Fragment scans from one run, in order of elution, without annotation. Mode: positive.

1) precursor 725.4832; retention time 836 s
m/z:117.0876 h:343; m/z:121.0240 h:343; m/z:179.0675 h:506; m/z:233.1691 h:277; m/z:371.2454 h:280; m/z:398.2988 h:305; m/z:409.2547 h:283; m/z:425.2106 h:387; m/z:440.2633 h:355; m/z:447.2888 h:302; m/z:503.3279 h:358; m/z:525.3398 h:305; m/z:601.8782 h:274; m/z:621.4286 h:547; m/z:706.1448 h:1000; m/z:706.4819 h:890; m/z:706.8163 h:758; m/z:707.1667 h:327

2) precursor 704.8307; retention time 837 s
m/z:117.0911 h:511; m/z:157.1028 h:409; m/z:186.1221 h:480; m/z:371.2400 h:361; m/z:380.2436 h:678; m/z:389.2495 h:943; m/z:409.2678 h:909; m/z:438.2878 h:1000; m/z:447.2914 h:917; m/z:467.3098 h:860; m/z:496.3268 h:630; m/z:505.3330 h:589; m/z:525.3489 h:408; m/z:525.8523 h:451; m/z:554.3706 h:366; m/z:563.3747 h:630; m/z:621.4186 h:593; m/z:679.4611 h:656

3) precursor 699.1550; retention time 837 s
m/z:117.0908 h:508; m/z:175.1320 h:558; m/z:186.1224 h:414; m/z:233.1743 h:434; m/z:380.2452 h:777; m/z:389.2489 h:786; m/z:409.2673 h:885; m/z:409.7657 h:567; m/z:438.2844 h:910; m/z:438.7889 h:530; m/z:447.2925 h:1000; m/z:467.3076 h:776; m/z:467.8100 h:508; m/z:496.3308 h:792; m/z:505.3357 h:533; m/z:525.3490 h:592; m/z:554.3724 h:391; m/z:563.3800 h:506

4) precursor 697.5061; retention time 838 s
m/z:117.0906 h:447; m/z:175.1311 h:723; m/z:233.1751 h:472; m/z:313.2006 h:491; m/z:380.2470 h:758; m/z:389.2520 h:951; m/z:409.2646 h:1000; m/z:438.2850 h:835; m/z:438.7915 h:474; m/z:447.2932 h:995; m/z:467.3073 h:941; m/z:467.8075 h:542; m/z:496.3281 h:680; m/z:496.8305 h:527; m/z:505.3357 h:615; m/z:525.3538 h:426; m/z:563.3763 h:533; m/z:679.4586 h:454

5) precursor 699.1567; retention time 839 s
m/z:117.0905 h:466; m/z:175.1321 h:478; m/z:186.1228 h:600; m/z:233.1740 h:539; m/z:331.2066 h:446; m/z:351.2235 h:587; m/z:380.2445 h:766; m/z:389.2489 h:695; m/z:409.2662 h:935; m/z:409.7679 h:489; m/z:438.2868 h:967; m/z:438.7884 h:500; m/z:447.2912 h:904; m/z:467.3078 h:1000; m/z:496.3280 h:649; m/z:505.3333 h:586; m/z:563.3755 h:437; m/z:621.4167 h:484

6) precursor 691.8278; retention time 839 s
m/z:108.0846 h:685; m/z:115.0757 h:413; m/z:117.0907 h:1000; m/z:137.1057 h:657; m/z:157.1204 h:360; m/z:166.1266 h:428; m/z:175.1315 h:810; m/z:186.1207 h:269; m/z:195.1465 h:331; m/z:197.1103 h:274; m/z:224.1718 h:279; m/z:233.1754 h:254; m/z:291.2177 h:321; m/z:389.2506 h:247; m/z:505.3307 h:240; m/z:563.3732 h:320; m/z:621.4220 h:325; m/z:679.4605 h:358

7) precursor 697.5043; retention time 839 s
m/z:117.0910 h:461; m/z:175.1326 h:334; m/z:233.1735 h:426; m/z:313.1953 h:357; m/z:371.2411 h:396; m/z:380.2439 h:515; m/z:380.7447 h:362; m/z:389.2498 h:596; m/z:409.2656 h:1000; m/z:438.2875 h:734; m/z:447.2898 h:740; m/z:467.3094 h:735; m/z:496.3307 h:681; m/z:496.8298 h:385; m/z:505.3311 h:525; m/z:525.3520 h:440; m/z:621.4172 h:333; m/z:679.4605 h:386

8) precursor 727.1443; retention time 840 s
m/z:121.0250 h:237; m/z:179.0715 h:192; m/z:261.1378 h:374; m/z:319.1770 h:200; m/z:427.2348 h:194; m/z:485.2637 h:247; m/z:498.3029 h:184; m/z:503.3271 h:204; m/z:505.3346 h:202; m/z:527.3007 h:209; m/z:563.3726 h:170; m/z:680.7792 h:190; m/z:706.1467 h:680; m/z:706.4768 h:1000; m/z:706.8166 h:617; m/z:707.1657 h:397; m/z:707.4869 h:279; m/z:727.1349 h:903

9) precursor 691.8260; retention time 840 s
m/z:108.0860 h:833; m/z:115.0744 h:295; m/z:117.0900 h:772; m/z:137.1060 h:374; m/z:157.1210 h:464; m/z:175.1319 h:1000; m/z:176.1335 h:189; m/z:186.1223 h:325; m/z:195.1447 h:250; m/z:233.1720 h:511; m/z:313.1926 h:432; m/z:371.2405 h:226; m/z:389.2493 h:341; m/z:447.2889 h:477; m/z:448.2957 h:222; m/z:505.3308 h:438; m/z:563.3766 h:346; m/z:621.4191 h:226

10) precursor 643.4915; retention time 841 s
m/z:184.8876 h:131; m/z:237.1514 h:109; m/z:249.1418 h:169; m/z:276.2177 h:105; m/z:293.1732 h:135; m/z:308.8146 h:133; m/z:321.2391 h:117; m/z:397.2798 h:109; m/z:449.2403 h:128; m/z:492.6544 h:151; m/z:515.8547 h:117; m/z:640.2346 h:146; m/z:640.4338 h:105; m/z:640.9347 h:110; m/z:640.9910 h:112; m/z:641.3391 h:131; m/z:641.4783 h:874; m/z:643.4853 h:1000

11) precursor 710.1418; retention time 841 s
m/z:261.1283 h:32; m/z:679.4532 h:26; m/z:706.0239 h:32; m/z:706.1493 h:161; m/z:706.3130 h:28; m/z:706.4816 h:997; m/z:706.6035 h:45; m/z:706.8168 h:1000; m/z:706.9463 h:26; m/z:707.0217 h:30; m/z:707.1523 h:967; m/z:707.2308 h:34; m/z:707.3010 h:35; m/z:707.3632 h:32; m/z:707.4866 h:385; m/z:707.8213 h:147; m/z:708.1526 h:47; m/z:708.4899 h:30

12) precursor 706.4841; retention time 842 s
m/z:175.1312 h:25; m/z:380.2441 h:37; m/z:389.2508 h:33; m/z:409.2661 h:39; m/z:409.7698 h:24; m/z:438.2871 h:49; m/z:438.7869 h:32; m/z:447.2924 h:50; m/z:467.3071 h:54; m/z:467.8114 h:26; m/z:496.3291 h:42; m/z:496.8292 h:28; m/z:505.3320 h:45; m/z:525.3513 h:32; m/z:563.3755 h:30; m/z:621.4146 h:34; m/z:679.4576 h:46; m/z:706.4839 h:1000

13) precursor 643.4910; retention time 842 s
m/z:175.0068 h:72; m/z:177.1142 h:91; m/z:179.9667 h:74; m/z:207.1373 h:101; m/z:214.2455 h:74; m/z:249.1521 h:109; m/z:277.2198 h:161; m/z:321.2054 h:111; m/z:334.2554 h:77; m/z:350.2399 h:77; m/z:351.2410 h:81; m/z:453.3704 h:75; m/z:521.2731 h:74; m/z:640.4446 h:133; m/z:640.9470 h:77; m/z:641.4650 h:441; m/z:641.5573 h:87; m/z:643.4866 h:1000

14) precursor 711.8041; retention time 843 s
m/z:175.0630 h:811; m/z:175.1332 h:912; m/z:186.1177 h:1000; m/z:195.0344 h:547; m/z:203.0929 h:933; m/z:249.0571 h:878; m/z:289.0832 h:602; m/z:302.7069 h:574; m/z:307.1038 h:547; m/z:390.2402 h:966; m/z:438.2842 h:898; m/z:447.2790 h:648; m/z:505.3380 h:709; m/z:541.2662 h:648; m/z:619.3872 h:608; m/z:621.4152 h:939; m/z:680.4626 h:939; m/z:681.4700 h:764

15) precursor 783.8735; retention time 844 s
m/z:117.0904 h:474; m/z:302.7082 h:191; m/z:409.2730 h:260; m/z:409.7667 h:177; m/z:429.2773 h:258; m/z:438.2878 h:256; m/z:477.3252 h:177; m/z:503.3278 h:179; m/z:525.3563 h:409; m/z:641.9239 h:209; m/z:706.1475 h:405; m/z:706.4951 h:253; m/z:706.8187 h:321; m/z:707.1385 h:177; m/z:707.8331 h:184; m/z:719.4673 h:209; m/z:749.7706 h:177; m/z:783.8753 h:1000

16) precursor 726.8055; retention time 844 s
m/z:203.0873 h:155; m/z:261.1417 h:93; m/z:339.1601 h:96; m/z:371.2491 h:105; m/z:389.2503 h:143; m/z:409.2530 h:143; m/z:467.8232 h:110; m/z:683.4001 h:102; m/z:685.4324 h:133; m/z:706.1487 h:1000; m/z:706.4855 h:841; m/z:706.8159 h:459; m/z:707.1414 h:233; m/z:707.4568 h:153; m/z:707.4935 h:154; m/z:723.2097 h:110; m/z:725.1353 h:112; m/z:726.8046 h:306

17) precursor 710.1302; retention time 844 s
m/z:203.0955 h:13; m/z:389.2554 h:16; m/z:447.2983 h:13; m/z:706.1460 h:111; m/z:706.2333 h:18; m/z:706.3471 h:14; m/z:706.4827 h:1000; m/z:706.5881 h:24; m/z:706.6353 h:18; m/z:706.7063 h:14; m/z:706.8161 h:607; m/z:706.9680 h:17; m/z:707.1497 h:665; m/z:707.3931 h:21; m/z:707.4833 h:189; m/z:707.8240 h:130; m/z:708.1555 h:55; m/z:708.4865 h:18

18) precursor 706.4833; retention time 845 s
m/z:175.1320 h:20; m/z:380.2440 h:36; m/z:380.7451 h:22; m/z:389.2496 h:33; m/z:409.2652 h:49; m/z:438.2866 h:49; m/z:438.7882 h:24; m/z:447.2899 h:49; m/z:467.3073 h:51; m/z:496.3290 h:31; m/z:496.8306 h:30; m/z:505.3324 h:33; m/z:525.3499 h:27; m/z:554.3687 h:25; m/z:563.3761 h:29; m/z:621.4150 h:33; m/z:679.4578 h:35; m/z:706.4838 h:1000

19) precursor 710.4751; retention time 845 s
m/z:247.0432 h:23; m/z:249.0571 h:29; m/z:505.3357 h:21; m/z:680.4753 h:24; m/z:706.1505 h:45; m/z:706.4846 h:289; m/z:706.5620 h:21; m/z:706.8165 h:1000; m/z:706.9088 h:40; m/z:707.1548 h:824; m/z:707.2266 h:34; m/z:707.4843 h:483; m/z:707.8144 h:129; m/z:708.1535 h:66; m/z:708.4670 h:21; m/z:708.5126 h:33; m/z:708.5986 h:35; m/z:708.7111 h:22

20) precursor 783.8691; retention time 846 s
m/z:275.7455 h:200; m/z:408.2699 h:162; m/z:409.2679 h:218; m/z:438.2873 h:347; m/z:447.2798 h:160; m/z:467.2940 h:162; m/z:495.3121 h:216; m/z:496.3271 h:202; m/z:524.8414 h:192; m/z:525.3652 h:203; m/z:555.3408 h:175; m/z:563.3691 h:297; m/z:706.1462 h:205; m/z:706.4993 h:216; m/z:706.8227 h:276; m/z:707.1172 h:166; m/z:707.4490 h:157; m/z:783.8665 h:1000

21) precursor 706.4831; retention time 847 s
m/z:186.1229 h:23; m/z:371.2378 h:22; m/z:380.2448 h:31; m/z:389.2493 h:41; m/z:409.2646 h:35; m/z:438.2862 h:46; m/z:438.7871 h:25; m/z:447.2911 h:42; m/z:467.3083 h:52; m/z:467.8117 h:31; m/z:496.3279 h:32; m/z:496.8257 h:24; m/z:505.3362 h:37; m/z:525.3480 h:38; m/z:563.3755 h:26; m/z:621.4136 h:23; m/z:679.4603 h:38; m/z:706.4838 h:1000

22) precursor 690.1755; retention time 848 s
m/z:108.0859 h:960; m/z:115.0754 h:566; m/z:117.0916 h:859; m/z:137.1051 h:983; m/z:157.1071 h:354; m/z:166.1256 h:597; m/z:175.1320 h:1000; m/z:195.1489 h:350; m/z:233.1725 h:441; m/z:331.2042 h:299; m/z:371.2381 h:405; m/z:389.2453 h:635; m/z:447.2910 h:609; m/z:448.2872 h:398; m/z:505.3322 h:783; m/z:563.3685 h:546; m/z:621.4183 h:507; m/z:679.4562 h:493

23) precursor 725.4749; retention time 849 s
m/z:203.0856 h:115; m/z:232.1139 h:203; m/z:261.1342 h:207; m/z:297.8272 h:106; m/z:333.6851 h:110; m/z:389.2477 h:129; m/z:397.1929 h:118; m/z:426.2279 h:129; m/z:467.8275 h:107; m/z:483.2889 h:107; m/z:534.3335 h:106; m/z:611.3958 h:141; m/z:681.1139 h:110; m/z:706.1494 h:1000; m/z:706.4803 h:824; m/z:706.8220 h:409; m/z:707.1428 h:182; m/z:707.4755 h:185

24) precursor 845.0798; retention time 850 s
m/z:117.0943 h:108; m/z:322.7343 h:69; m/z:331.2131 h:80; m/z:389.2452 h:70; m/z:422.1664 h:80; m/z:437.2634 h:71; m/z:447.2814 h:125; m/z:505.3330 h:79; m/z:506.3773 h:81; m/z:514.2668 h:70; m/z:563.3560 h:110; m/z:621.3994 h:97; m/z:621.4681 h:81; m/z:706.4969 h:139; m/z:706.8158 h:85; m/z:707.4890 h:78; m/z:843.5755 h:125; m/z:845.0760 h:1000

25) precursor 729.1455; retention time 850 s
m/z:207.0162 h:133; m/z:232.1276 h:126; m/z:249.0391 h:133; m/z:262.1402 h:165; m/z:339.6847 h:142; m/z:706.1470 h:829; m/z:706.4842 h:1000; m/z:706.6874 h:127; m/z:706.8125 h:718; m/z:707.1426 h:423; m/z:707.4908 h:194; m/z:707.7960 h:183; m/z:711.2637 h:126; m/z:726.4893 h:170; m/z:726.7850 h:183; m/z:726.8246 h:137; m/z:727.1373 h:357; m/z:727.4738 h:238

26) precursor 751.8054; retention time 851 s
m/z:188.1070 h:95; m/z:414.2885 h:160; m/z:512.2943 h:94; m/z:547.3831 h:111; m/z:636.0669 h:108; m/z:683.4760 h:100; m/z:698.2195 h:116; m/z:704.9850 h:111; m/z:706.1443 h:721; m/z:706.4870 h:1000; m/z:706.8199 h:664; m/z:706.9833 h:99; m/z:707.1412 h:273; m/z:707.2236 h:94; m/z:707.3213 h:97; m/z:707.4866 h:113; m/z:708.4157 h:103; m/z:749.5050 h:186

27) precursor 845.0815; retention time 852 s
m/z:116.0804 h:53; m/z:117.0946 h:56; m/z:157.1035 h:71; m/z:187.1213 h:55; m/z:206.1420 h:58; m/z:381.2056 h:58; m/z:450.3193 h:57; m/z:495.0705 h:55; m/z:505.3755 h:52; m/z:508.3291 h:56; m/z:563.3848 h:52; m/z:679.4805 h:75; m/z:707.6207 h:59; m/z:731.9645 h:58; m/z:738.5598 h:54; m/z:741.4708 h:53; m/z:838.6980 h:66; m/z:845.0814 h:1000

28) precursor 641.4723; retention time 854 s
m/z:213.1410 h:126; m/z:229.0125 h:126; m/z:235.1295 h:114; m/z:250.0467 h:112; m/z:259.1971 h:131; m/z:323.2627 h:155; m/z:343.2253 h:116; m/z:401.2870 h:122; m/z:428.2568 h:116; m/z:438.2444 h:141; m/z:496.2119 h:128; m/z:560.3450 h:130; m/z:595.5304 h:135; m/z:620.0015 h:130; m/z:638.8716 h:161; m/z:639.4088 h:224; m/z:639.4689 h:383; m/z:641.4706 h:1000

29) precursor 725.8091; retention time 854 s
m/z:117.0891 h:172; m/z:155.0894 h:198; m/z:159.1255 h:180; m/z:175.1300 h:222; m/z:317.8568 h:178; m/z:320.1751 h:189; m/z:389.2614 h:250; m/z:417.7325 h:167; m/z:437.2712 h:198; m/z:438.2849 h:391; m/z:447.2913 h:191; m/z:563.3815 h:167; m/z:706.1453 h:1000; m/z:706.2427 h:333; m/z:706.4791 h:724; m/z:706.8174 h:958; m/z:707.1409 h:274; m/z:707.5059 h:248

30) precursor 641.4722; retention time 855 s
m/z:125.1336 h:90; m/z:149.1276 h:73; m/z:173.1236 h:73; m/z:175.1486 h:76; m/z:343.2262 h:73; m/z:346.1923 h:72; m/z:419.2021 h:76; m/z:459.1568 h:90; m/z:464.7106 h:83; m/z:594.7206 h:77; m/z:597.4384 h:71; m/z:631.6423 h:82; m/z:632.3669 h:77; m/z:639.3239 h:74; m/z:639.3615 h:71; m/z:639.4154 h:78; m/z:639.4633 h:242; m/z:641.4753 h:1000

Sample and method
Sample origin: Homo sapiens
Instrument: maXis
Study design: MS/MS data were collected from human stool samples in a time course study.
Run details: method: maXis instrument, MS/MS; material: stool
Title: Human Stool Study from Human Stool
Tags: Human, Time Course, Stool
Repository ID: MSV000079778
